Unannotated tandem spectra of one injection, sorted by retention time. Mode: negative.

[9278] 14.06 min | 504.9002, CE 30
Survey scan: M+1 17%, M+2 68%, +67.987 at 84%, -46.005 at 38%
```text
• (63.901,153)
• (69.007,129)
• (91.090,175)
• (112.985,152)
• (117.946,152)
• (123.998,133)
• (156.103,146)
• (161.936,140)
• (209.099,144)
• (220.979,137)
• (221.193,306)
• (221.207,999)
• (221.220,195)
• (222.752,146)
• (306.919,159)
• (313.661,130)
• (331.084,138)
• (333.819,142)
• (340.165,151)
• (388.312,157)
```

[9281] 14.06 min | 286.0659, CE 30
```text
• (50.945,11)
• (54.898,11)
• (68.994,230)
• (78.955,12)
• (83.059,12)
• (106.985,23)
• (112.985,999)
• (115.050,15)
• (183.913,33)
• (201.825,13)
• (217.980,15)
• (266.005,12)
```

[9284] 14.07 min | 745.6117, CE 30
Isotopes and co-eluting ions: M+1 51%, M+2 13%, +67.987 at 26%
```text
• (65.883,40)
• (78.958,59)
• (116.855,39)
• (156.119,43)
• (168.043,48)
• (176.013,38)
• (199.064,45)
• (255.233,376)
• (256.237,156)
• (280.270,37)
• (281.249,999)
• (282.252,488)
• (603.137,42)
• (710.900,48)
```

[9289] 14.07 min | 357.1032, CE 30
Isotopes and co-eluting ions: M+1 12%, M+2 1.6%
```text
• (68.994,224)
• (112.984,999)
```

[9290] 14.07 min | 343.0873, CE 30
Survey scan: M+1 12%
```text
• (68.995,226)
• (112.984,999)
• (169.900,24)
• (242.993,19)
• (314.220,20)
```

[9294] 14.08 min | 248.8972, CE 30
```text
• (112.984,629)
• (154.973,999)
```

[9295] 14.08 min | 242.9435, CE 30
```text
• (68.994,59)
• (87.055,140)
• (112.984,300)
• (113.034,90)
• (115.050,138)
• (125.035,16)
• (127.050,40)
• (129.066,54)
• (142.098,17)
• (144.077,22)
• (146.960,196)
• (148.956,78)
• (159.124,145)
• (161.823,11)
• (169.109,15)
• (170.093,42)
• (172.072,30)
• (174.956,550)
• (181.235,11)
• (187.120,607)
• (195.976,12)
• (199.851,15)
• (215.115,999)
• (228.907,13)
```

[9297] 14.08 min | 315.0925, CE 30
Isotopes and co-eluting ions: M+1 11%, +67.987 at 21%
```text
• (68.994,243)
• (112.984,999)
• (224.832,15)
```

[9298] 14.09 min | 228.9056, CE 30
```text
• (68.994,274)
• (112.984,999)
• (113.034,12)
• (115.050,13)
• (182.988,11)
• (196.915,90)
• (228.906,59)
```

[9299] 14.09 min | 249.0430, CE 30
```text
• (112.984,824)
• (154.973,999)
```

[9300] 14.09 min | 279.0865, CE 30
```text
• (57.918,128)
• (102.127,136)
• (112.984,178)
• (115.050,126)
• (118.991,288)
• (128.009,508)
• (133.824,151)
• (152.873,154)
• (211.966,117)
• (215.115,999)
• (221.085,751)
• (221.099,345)
• (243.110,974)
```

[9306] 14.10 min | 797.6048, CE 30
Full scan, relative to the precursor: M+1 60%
```text
• (68.994,456)
• (100.946,95)
• (112.985,999)
• (218.992,112)
• (241.217,259)
• (288.293,644)
• (307.113,99)
• (381.308,96)
```

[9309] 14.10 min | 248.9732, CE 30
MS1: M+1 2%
```text
• (112.984,6)
• (154.973,7)
• (248.973,999)
```

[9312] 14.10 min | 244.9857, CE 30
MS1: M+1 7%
```text
• (112.984,20)
• (118.923,67)
• (180.989,999)
```

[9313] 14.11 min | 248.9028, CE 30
```text
• (112.984,704)
• (154.973,999)
• (248.901,640)
```

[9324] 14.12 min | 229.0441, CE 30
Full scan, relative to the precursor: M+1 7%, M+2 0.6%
```text
• (68.994,269)
• (87.055,10)
• (112.984,999)
• (113.034,12)
• (115.050,11)
• (182.988,11)
• (196.915,90)
```

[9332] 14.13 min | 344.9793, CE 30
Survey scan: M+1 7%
```text
• (64.094,51)
• (68.978,51)
• (68.994,101)
• (98.924,55)
• (110.853,45)
• (112.984,341)
• (267.110,49)
• (280.983,999)
```

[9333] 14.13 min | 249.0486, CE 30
```text
• (112.985,650)
• (154.973,999)
• (249.046,668)
```

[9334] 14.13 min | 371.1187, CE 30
```text
• (68.994,254)
• (91.094,36)
• (94.909,43)
• (101.037,36)
• (103.106,37)
• (112.985,999)
• (165.957,35)
• (357.016,37)
```

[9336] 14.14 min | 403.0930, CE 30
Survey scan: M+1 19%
```text
• (60.938,39)
• (67.059,43)
• (100.932,700)
• (112.985,125)
• (115.920,999)
• (116.927,60)
• (158.975,630)
• (224.886,114)
• (255.293,41)
• (331.840,44)
• (352.045,47)
```

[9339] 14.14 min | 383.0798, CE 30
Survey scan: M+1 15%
```text
• (68.994,150)
• (91.069,36)
• (99.082,50)
• (112.984,999)
• (338.297,37)
• (342.412,40)
```

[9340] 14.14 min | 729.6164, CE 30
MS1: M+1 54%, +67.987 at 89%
```text
• (59.005,952)
• (65.003,791)
• (69.968,923)
• (80.011,914)
• (81.997,881)
• (94.936,896)
• (116.857,852)
• (138.069,901)
• (166.805,921)
• (303.814,999)
• (441.772,954)
• (576.438,983)
```

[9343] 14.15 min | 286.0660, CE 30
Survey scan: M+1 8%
```text
• (51.944,11)
• (52.933,12)
• (68.994,218)
• (78.052,13)
• (106.985,16)
• (112.984,999)
• (159.818,15)
• (183.913,47)
• (214.807,11)
• (224.773,37)
```

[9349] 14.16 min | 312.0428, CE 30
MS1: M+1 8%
```text
• (68.994,163)
• (87.055,19)
• (90.106,18)
• (112.984,999)
• (128.000,15)
• (154.115,16)
• (215.888,16)
```

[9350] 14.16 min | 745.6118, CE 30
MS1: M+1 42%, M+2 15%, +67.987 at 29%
```text
• (78.958,39)
• (80.950,27)
• (102.121,31)
• (168.042,89)
• (182.013,27)
• (248.749,32)
• (255.233,355)
• (256.236,159)
• (281.249,999)
• (282.252,504)
• (400.158,29)
• (489.652,30)
• (592.488,29)
• (704.361,33)
```

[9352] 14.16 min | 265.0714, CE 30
```text
• (79.050,289)
• (109.008,307)
• (112.984,999)
• (117.866,316)
• (131.000,329)
• (149.930,311)
• (150.894,319)
• (156.819,292)
• (170.947,557)
• (184.918,419)
• (223.955,358)
• (223.969,996)
• (229.093,500)
```

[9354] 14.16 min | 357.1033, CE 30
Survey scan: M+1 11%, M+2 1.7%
```text
• (68.994,237)
• (112.984,999)
```

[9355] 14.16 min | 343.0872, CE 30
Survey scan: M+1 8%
```text
• (65.933,22)
• (68.995,284)
• (112.984,999)
• (164.021,18)
• (180.914,20)
• (212.165,20)
• (219.116,22)
• (253.876,21)
• (269.828,21)
• (302.160,21)
• (321.719,17)
• (337.114,21)
```

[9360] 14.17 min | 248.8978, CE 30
```text
• (112.985,865)
• (154.973,999)
• (248.901,706)
```

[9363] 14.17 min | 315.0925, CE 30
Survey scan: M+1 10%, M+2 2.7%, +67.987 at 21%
```text
• (68.994,228)
• (112.984,999)
• (224.833,12)
```

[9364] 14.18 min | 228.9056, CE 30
```text
• (68.994,270)
• (112.984,999)
• (115.050,11)
• (182.988,12)
• (196.915,97)
• (228.906,68)
```

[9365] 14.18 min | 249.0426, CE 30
```text
• (112.984,745)
• (154.973,999)
```

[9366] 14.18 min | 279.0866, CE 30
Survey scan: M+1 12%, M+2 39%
```text
• (112.984,229)
• (113.034,167)
• (115.050,188)
• (118.991,202)
• (128.009,777)
• (215.115,999)
• (230.020,131)
• (233.244,125)
• (243.110,599)
```

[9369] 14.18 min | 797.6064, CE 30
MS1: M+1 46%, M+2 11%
```text
• (65.967,139)
• (68.994,387)
• (112.984,999)
• (176.078,143)
• (241.217,268)
• (288.293,784)
• (762.425,141)
```

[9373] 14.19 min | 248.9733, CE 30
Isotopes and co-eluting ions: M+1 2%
```text
• (112.984,6)
• (154.973,6)
• (248.973,999)
```

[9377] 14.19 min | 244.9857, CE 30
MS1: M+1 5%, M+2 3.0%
```text
• (112.985,13)
• (116.928,15)
• (118.923,82)
• (180.989,999)
```

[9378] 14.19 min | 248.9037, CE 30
```text
• (112.984,877)
• (154.973,999)
• (248.901,576)
```

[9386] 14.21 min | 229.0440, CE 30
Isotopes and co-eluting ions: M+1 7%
```text
• (68.994,277)
• (112.985,999)
• (113.035,12)
• (115.050,12)
• (182.988,14)
• (196.916,127)
```

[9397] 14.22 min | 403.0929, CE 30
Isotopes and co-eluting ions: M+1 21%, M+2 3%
```text
• (56.932,35)
• (63.888,32)
• (63.890,41)
• (83.076,32)
• (100.932,629)
• (112.984,54)
• (115.920,999)
• (129.110,32)
• (158.975,654)
• (200.146,34)
• (221.990,192)
• (297.126,39)
• (302.953,36)
```

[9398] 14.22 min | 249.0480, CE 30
```text
• (112.984,816)
• (154.973,999)
```

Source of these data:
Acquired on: Thermo Q Exactive HF-X Orbitrap
Run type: pooled QC
Method: reversed phase C30, polarity switching
Sample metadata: chromatography: Reversed phase; Thermo Accucore C30 (150 x 2.1 mm, 2.6 µm); sec fraction: QC Pool; sample source: Plasma VLDL Fraction; material: Blood (plasma)
Project: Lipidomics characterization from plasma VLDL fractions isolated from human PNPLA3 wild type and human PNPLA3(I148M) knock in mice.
